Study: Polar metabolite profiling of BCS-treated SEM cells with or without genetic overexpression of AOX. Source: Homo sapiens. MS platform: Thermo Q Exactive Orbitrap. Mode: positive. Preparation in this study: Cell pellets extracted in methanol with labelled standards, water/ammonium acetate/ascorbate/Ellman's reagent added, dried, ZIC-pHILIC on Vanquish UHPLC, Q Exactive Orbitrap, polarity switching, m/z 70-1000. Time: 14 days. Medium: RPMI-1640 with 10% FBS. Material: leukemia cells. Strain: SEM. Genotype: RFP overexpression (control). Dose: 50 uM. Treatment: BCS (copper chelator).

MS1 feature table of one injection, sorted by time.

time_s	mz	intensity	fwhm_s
518	237.195	3.8e4	14
520	88.112	2.7e5	17
520	165.082	9.8e4	8
520	211.018	9.5e4	12
520	401.212	7.8e4	18
520	304.247	7.8e4	220
520	280.161	7.1e4	39
520	328.112	7.1e4	8
520	185.164	5.5e4	20
520	173.164	5.4e4	24
520	261.241	5.4e4	30
520	354.075	5.1e4	14
520	457.302	5.0e4	29
520	138.066	5.0e4	9
520	377.164	4.5e4	17
520	156.101	4.2e4	26
521	196.064	1.1e5	12
521	132.057	9.1e4	15
521	293.010	9.0e4	10
521	141.091	5.6e4	93
521	186.148	5.4e4	20
521	431.381	5.0e4	29
521	235.169	4.9e4	27
521	287.220	4.4e4	27
521	184.112	4.3e4	23
521	204.122	4.2e4	21
521	81.044	4.2e4	14
521	71.085	4.1e4	26
521	197.117	3.8e4	23
523	132.060	4.4e5	9
523	132.070	4.0e5	12
523	132.058	1.3e5	13
523	143.154	7.9e4	38
523	256.175	7.6e4	32
523	184.180	7.4e4	33
523	123.099	5.8e4	29
523	235.153	5.5e4	29
523	95.060	5.4e4	15
523	87.104	5.3e4	13
523	178.107	4.7e4	27
523	272.185	4.2e4	21
524	123.040	1.7e5	32
524	177.159	1.3e5	47
524	187.069	8.4e4	15
524	198.149	8.3e4	18
524	461.357	7.0e4	33
524	537.165	6.6e4	33
524	684.194	6.4e4	42
524	89.079	5.3e4	10
524	187.096	4.3e4	24
526	164.090	4.6e5	19
526	114.055	4.5e5	16
526	176.091	3.8e5	10
526	358.070	1.6e5	12
526	157.073	1.0e5	13
526	332.146	9.7e4	16
526	95.101	8.9e4	13
526	73.065	8.7e4	31
526	158.165	7.0e4	71
526	210.042	6.5e4	10
526	262.033	6.2e4	9
526	370.195	5.5e4	9
526	427.097	5.2e4	7
526	229.117	4.9e4	29
526	294.226	4.8e4	26
526	153.127	3.9e4	14
526	221.138	3.7e4	12
527	375.196	1.9e5	7
527	371.039	1.9e5	13
527	98.984	1.4e5	6
527	366.130	1.3e5	12
527	89.059	1.1e5	177
527	343.151	1.1e5	15
527	115.094	8.5e4	207
527	105.104	6.9e4	9
527	200.164	6.5e4	29
527	352.319	6.0e4	32
527	177.054	5.9e4	20
527	91.054	5.6e4	38
527	174.112	5.2e4	23
527	156.138	4.0e4	30
527	202.107	4.0e4	10
529	128.143	3.7e5	160
529	135.095	2.0e5	10
529	123.080	1.1e5	28
529	255.008	7.9e4	24
529	758.211	7.3e4	33
529	114.066	7.2e4	16
529	97.991	7.0e4	27
529	252.188	5.4e4	26
529	175.090	5.3e4	30
529	152.070	4.1e4	27
530	133.073	2.1e5	10
530	362.082	1.7e5	9
530	132.072	1.5e5	13
530	284.105	1.3e5	6
530	296.064	9.4e4	7
530	191.127	8.6e4	113
530	463.143	5.5e4	7
530	121.086	5.3e4	29
530	207.123	4.9e4	20
530	277.199	4.5e4	30
530	310.221	4.4e4	29
530	211.132	4.4e4	13
530	179.127	3.9e4	10
532	175.072	3.8e5	10
532	294.108	3.4e5	10
532	120.044	1.1e5	9
532	176.080	9.8e4	7
532	309.128	8.3e4	9
532	314.145	7.4e4	69
533	442.126	5.3e5	4
533	124.999	4.0e5	10
533	297.091	1.5e5	7
533	150.026	1.5e5	735
533	688.105	1.4e5	7
533	290.133	1.3e5	9
533	167.106	1.2e5	70
535	173.055	5.1e5	12
535	184.073	4.4e5	13
535	214.032	4.1e5	6
535	416.058	3.6e5	4
535	259.107	2.8e5	12
535	399.031	2.7e5	9
535	508.052	1.8e5	6
535	296.096	1.8e5	24
535	367.036	1.6e5	7
535	230.095	1.6e5	15
535	412.086	1.4e5	19
535	415.061	1.4e5	34
535	410.071	1.3e5	19
535	86.096	1.2e5	10
535	167.092	1.1e5	19
535	430.088	1.1e5	22
535	196.073	8.2e4	7
535	280.101	6.3e4	12
536	143.056	4.8e5	7
536	204.043	4.3e5	38
536	430.106	2.9e5	10
536	214.995	2.4e5	32
536	277.102	2.2e5	10
536	155.045	2.1e5	13
536	263.075	2.1e5	12
536	297.056	2.1e5	10
536	633.063	1.8e5	10
536	266.086	1.8e5	19
536	84.042	1.6e5	13
536	217.081	1.1e5	32
536	488.233	8.9e4	12
536	377.986	8.0e4	7
536	397.037	7.9e4	18
536	207.060	7.6e4	15
536	252.997	6.8e4	41
538	144.982	4.7e5	83
538	275.087	4.4e5	21
538	773.068	4.4e5	9
538	398.030	3.8e5	12
538	611.080	2.9e5	13
538	176.055	2.7e5	22
538	322.075	2.5e5	15
538	177.029	2.2e5	7
538	273.018	2.1e5	13
538	449.035	1.7e5	10
538	568.054	1.4e5	16
538	127.020	1.4e5	10
538	293.040	1.4e5	19
538	284.096	1.4e5	15
538	307.064	1.2e5	12
538	516.031	1.2e5	10
538	171.040	1.2e5	6
538	245.065	1.1e5	7
538	182.027	1.1e5	18
538	111.055	9.5e4	204
538	189.050	9.4e4	12
538	219.174	5.4e4	36
539	156.029	4.7e5	16
539	278.086	4.5e5	18
539	501.065	4.5e5	9
539	206.065	4.4e5	18
539	200.024	4.3e5	32
539	523.046	3.8e5	9
539	208.045	3.4e5	19
539	167.048	3.4e5	12
539	146.044	3.3e5	16
539	128.034	2.8e5	13
539	387.034	2.6e5	9
539	376.049	2.5e5	9
539	108.011	2.4e5	9
539	626.074	2.3e5	7
539	405.207	1.5e5	12
539	861.105	1.4e5	9
539	222.097	1.3e5	13
539	143.048	1.3e5	15
539	140.034	1.2e5	15
539	115.050	8.5e4	24
541	195.069	3.4e5	13
541	389.010	2.8e5	19
541	97.028	2.8e5	7
541	177.045	2.4e5	10
541	240.047	2.1e5	16
